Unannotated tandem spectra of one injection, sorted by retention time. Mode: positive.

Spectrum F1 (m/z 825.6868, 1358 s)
1. m/z 184.0457: 999
2. m/z 766.5958: 270
3. m/z 765.6624: 250
4. m/z 807.7042: 103
5. m/z 185.0366: 67
6. m/z 796.3572: 60
7. m/z 795.4902: 55
8. m/z 764.9280: 48

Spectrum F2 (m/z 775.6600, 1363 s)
1. m/z 184.0767: 999
2. m/z 185.0343: 186
3. m/z 756.7708: 170
4. m/z 757.7653: 68

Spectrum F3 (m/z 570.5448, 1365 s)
1. m/z 272.3273: 999
2. m/z 225.2781: 509
3. m/z 299.2777: 489
4. m/z 254.3220: 263
5. m/z 328.3873: 215
6. m/z 135.1203: 101
7. m/z 149.1627: 68
8. m/z 137.1342: 61
9. m/z 553.5736: 56
10. m/z 207.2194: 54
11. m/z 121.1295: 50

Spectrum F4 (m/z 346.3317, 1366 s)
1. m/z 272.3336: 999
2. m/z 254.2806: 548
3. m/z 135.1209: 246
4. m/z 121.0922: 191
5. m/z 271.3203: 150
6. m/z 95.1200: 109
7. m/z 81.1140: 103
8. m/z 97.1237: 89
9. m/z 328.3046: 77
10. m/z 163.1335: 75
11. m/z 158.1868: 70
12. m/z 253.2410: 69
13. m/z 111.1128: 61
14. m/z 122.0709: 52
15. m/z 110.1456: 48
16. m/z 93.0883: 46
17. m/z 123.1128: 45
18. m/z 107.1016: 43

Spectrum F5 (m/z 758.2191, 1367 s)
1. m/z 281.0506: 999
2. m/z 299.0612: 915
3. m/z 149.0447: 752
4. m/z 341.0174: 712
5. m/z 359.0278: 691
6. m/z 415.0360: 604
7. m/z 221.0842: 552
8. m/z 355.0695: 491
9. m/z 184.0731: 380
10. m/z 225.0427: 358
11. m/z 344.9760: 244
12. m/z 239.0946: 212
13. m/z 285.0090: 187
14. m/z 429.0879: 158
15. m/z 147.0654: 129
16. m/z 326.9652: 120
17. m/z 167.0552: 117
18. m/z 207.0320: 79

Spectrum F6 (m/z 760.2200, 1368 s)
1. m/z 184.0731: 999
2. m/z 281.0506: 642
3. m/z 149.0447: 639
4. m/z 299.0612: 551
5. m/z 221.0840: 385
6. m/z 341.0170: 357
7. m/z 359.0275: 354
8. m/z 417.0339: 330
9. m/z 355.0695: 289
10. m/z 282.0511: 259
11. m/z 283.0479: 258
12. m/z 225.0425: 248
13. m/z 343.0151: 242
14. m/z 361.0258: 239
15. m/z 415.0354: 238
16. m/z 301.0586: 233
17. m/z 300.0617: 230
18. m/z 342.0178: 190

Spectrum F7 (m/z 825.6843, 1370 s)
1. m/z 184.0500: 999
2. m/z 766.6349: 293
3. m/z 807.7502: 221
4. m/z 765.6646: 219

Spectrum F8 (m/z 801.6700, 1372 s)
1. m/z 184.1035: 999
2. m/z 782.7496: 179
3. m/z 185.0481: 167
4. m/z 783.7693: 71

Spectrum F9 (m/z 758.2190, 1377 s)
1. m/z 184.0730: 999
2. m/z 281.0504: 247
3. m/z 299.0612: 227
4. m/z 149.0446: 194
5. m/z 341.0171: 185
6. m/z 359.0278: 174
7. m/z 415.0359: 155
8. m/z 221.0841: 140
9. m/z 355.0695: 116
10. m/z 225.0427: 90
11. m/z 344.9763: 58
12. m/z 198.0887: 44
13. m/z 429.0876: 43
14. m/z 285.0085: 40

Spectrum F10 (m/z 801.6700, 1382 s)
1. m/z 184.0350: 999
2. m/z 782.7278: 161
3. m/z 185.0422: 147
4. m/z 783.7457: 66

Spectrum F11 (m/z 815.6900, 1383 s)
1. m/z 184.0728: 999
2. m/z 185.0765: 222
3. m/z 186.0771: 60

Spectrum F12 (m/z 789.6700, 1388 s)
1. m/z 184.0590: 999
2. m/z 185.0570: 171
3. m/z 770.8367: 117
4. m/z 665.7955: 98
5. m/z 771.8441: 97

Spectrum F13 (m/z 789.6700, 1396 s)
1. m/z 184.1072: 999
2. m/z 770.8219: 173
3. m/z 185.0700: 168
4. m/z 771.8225: 62

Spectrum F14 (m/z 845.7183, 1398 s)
1. m/z 836.4913: 999
2. m/z 845.7277: 414
3. m/z 530.7664: 345
4. m/z 827.9373: 314
5. m/z 630.6901: 262
6. m/z 816.3350: 251
7. m/z 837.3001: 245
8. m/z 631.7321: 178
9. m/z 184.0487: 169
10. m/z 521.4160: 109
11. m/z 607.3875: 96
12. m/z 662.5670: 91
13. m/z 807.6464: 81
14. m/z 543.0298: 75
15. m/z 786.6554: 67
16. m/z 460.4314: 54
17. m/z 613.7959: 53
18. m/z 656.7421: 52

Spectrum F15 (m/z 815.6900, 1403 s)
1. m/z 184.0689: 999
2. m/z 797.7686: 260
3. m/z 185.0494: 259
4. m/z 186.0796: 97

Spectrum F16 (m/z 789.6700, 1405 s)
1. m/z 184.0542: 999
2. m/z 770.7848: 181
3. m/z 185.0931: 173
4. m/z 771.8016: 71

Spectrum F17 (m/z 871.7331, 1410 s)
1. m/z 184.0730: 999
2. m/z 688.5424: 236
3. m/z 185.0769: 225
4. m/z 186.0775: 152
5. m/z 635.3854: 127
6. m/z 670.5357: 74
7. m/z 812.6195: 64
8. m/z 672.8423: 46
9. m/z 656.2451: 44

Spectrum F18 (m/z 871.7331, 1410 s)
1. m/z 688.5648: 999
2. m/z 812.6818: 833
3. m/z 853.8588: 478
4. m/z 811.7550: 271
5. m/z 835.7906: 221
6. m/z 635.5153: 211
7. m/z 813.8720: 204
8. m/z 853.1804: 178
9. m/z 836.7481: 137
10. m/z 854.6943: 131
11. m/z 184.0395: 117
12. m/z 795.7687: 112
13. m/z 599.5923: 101
14. m/z 837.9224: 77
15. m/z 841.9399: 72
16. m/z 840.4323: 64
17. m/z 851.9808: 62
18. m/z 825.8715: 61

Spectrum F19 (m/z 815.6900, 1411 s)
1. m/z 184.0621: 999
2. m/z 797.7987: 273
3. m/z 185.0462: 220
4. m/z 186.0833: 84

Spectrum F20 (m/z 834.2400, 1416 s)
1. m/z 355.0692: 999
2. m/z 357.0670: 620
3. m/z 221.0839: 609
4. m/z 356.0705: 469
5. m/z 281.0503: 465
6. m/z 149.0446: 453
7. m/z 299.0610: 424
8. m/z 285.0090: 258
9. m/z 225.0426: 240
10. m/z 239.0938: 219
11. m/z 415.0348: 180
12. m/z 359.0277: 179
13. m/z 341.0169: 175
14. m/z 184.0728: 170
15. m/z 301.0587: 167
16. m/z 417.0350: 163
17. m/z 282.0509: 155
18. m/z 283.0475: 153

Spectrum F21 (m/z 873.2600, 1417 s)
1. m/z 813.7555: 999
2. m/z 855.7482: 423
3. m/z 814.7706: 355
4. m/z 854.8583: 269
5. m/z 690.6902: 151
6. m/z 812.7482: 146
7. m/z 843.0938: 132
8. m/z 710.7166: 123
9. m/z 689.8082: 109
10. m/z 748.9416: 103
11. m/z 843.9352: 96
12. m/z 575.5043: 85
13. m/z 727.7815: 71
14. m/z 749.6998: 71
15. m/z 856.8055: 70
16. m/z 829.9063: 63
17. m/z 810.8703: 60
18. m/z 837.0278: 59

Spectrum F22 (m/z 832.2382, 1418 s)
1. m/z 355.0693: 999
2. m/z 221.0840: 472
3. m/z 281.0504: 411
4. m/z 299.0611: 380
5. m/z 149.0446: 338
6. m/z 415.0357: 258
7. m/z 341.0172: 221
8. m/z 359.0278: 207
9. m/z 285.0088: 206
10. m/z 239.0943: 180
11. m/z 225.0425: 176
12. m/z 400.9837: 118
13. m/z 184.0729: 110
14. m/z 344.9758: 92
15. m/z 266.9985: 71
16. m/z 147.0654: 68
17. m/z 429.0883: 58
18. m/z 326.9648: 52

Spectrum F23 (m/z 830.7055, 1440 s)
1. m/z 184.0730: 999
2. m/z 185.0766: 222
3. m/z 186.0774: 107

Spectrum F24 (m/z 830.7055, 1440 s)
1. m/z 668.7338: 999
2. m/z 184.0904: 143
3. m/z 787.6788: 104
4. m/z 812.7511: 102

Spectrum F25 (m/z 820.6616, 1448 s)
1. m/z 820.6615: 999
2. m/z 184.0730: 119
3. m/z 185.0767: 26
4. m/z 186.0773: 10

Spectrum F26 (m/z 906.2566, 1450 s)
1. m/z 355.0693: 999
2. m/z 341.0172: 731
3. m/z 359.0276: 695
4. m/z 221.0840: 670
5. m/z 149.0446: 464
6. m/z 281.0504: 457
7. m/z 299.0612: 403
8. m/z 225.0425: 382
9. m/z 429.0879: 337
10. m/z 184.0730: 323
11. m/z 285.0089: 287
12. m/z 239.0944: 264
13. m/z 415.0358: 198
14. m/z 400.9840: 172
15. m/z 266.9985: 95
16. m/z 344.9756: 86
17. m/z 147.0653: 86
18. m/z 207.0319: 80

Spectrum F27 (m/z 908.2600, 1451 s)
1. m/z 355.0695: 999
2. m/z 221.0841: 967
3. m/z 359.0279: 738
4. m/z 149.0446: 720
5. m/z 341.0172: 676
6. m/z 225.0426: 554
7. m/z 357.0675: 550
8. m/z 299.0612: 490
9. m/z 356.0702: 487
10. m/z 281.0504: 474
11. m/z 343.0155: 378
12. m/z 239.0945: 374
13. m/z 285.0093: 369
14. m/z 361.0260: 363
15. m/z 279.1462: 340
16. m/z 360.0287: 335
17. m/z 342.0179: 313
18. m/z 429.0880: 303

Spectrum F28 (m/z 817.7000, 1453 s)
1. m/z 184.0602: 999
2. m/z 185.0464: 213
3. m/z 799.7822: 173
4. m/z 798.8073: 148
5. m/z 186.0261: 58

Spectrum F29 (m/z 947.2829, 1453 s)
1. m/z 184.0729: 999
2. m/z 506.7602: 55
3. m/z 317.7133: 54
4. m/z 140.9442: 49
5. m/z 649.3084: 48
6. m/z 124.9984: 47
7. m/z 618.9979: 47
8. m/z 90.9960: 46
9. m/z 668.0913: 43
10. m/z 893.5230: 43
11. m/z 428.7640: 43
12. m/z 540.3671: 42
13. m/z 451.7006: 42

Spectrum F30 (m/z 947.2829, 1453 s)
1. m/z 815.8308: 999
2. m/z 929.8992: 48
3. m/z 928.8711: 42

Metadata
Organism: Homo sapiens
Instrument: LTQ Velos ETD
Study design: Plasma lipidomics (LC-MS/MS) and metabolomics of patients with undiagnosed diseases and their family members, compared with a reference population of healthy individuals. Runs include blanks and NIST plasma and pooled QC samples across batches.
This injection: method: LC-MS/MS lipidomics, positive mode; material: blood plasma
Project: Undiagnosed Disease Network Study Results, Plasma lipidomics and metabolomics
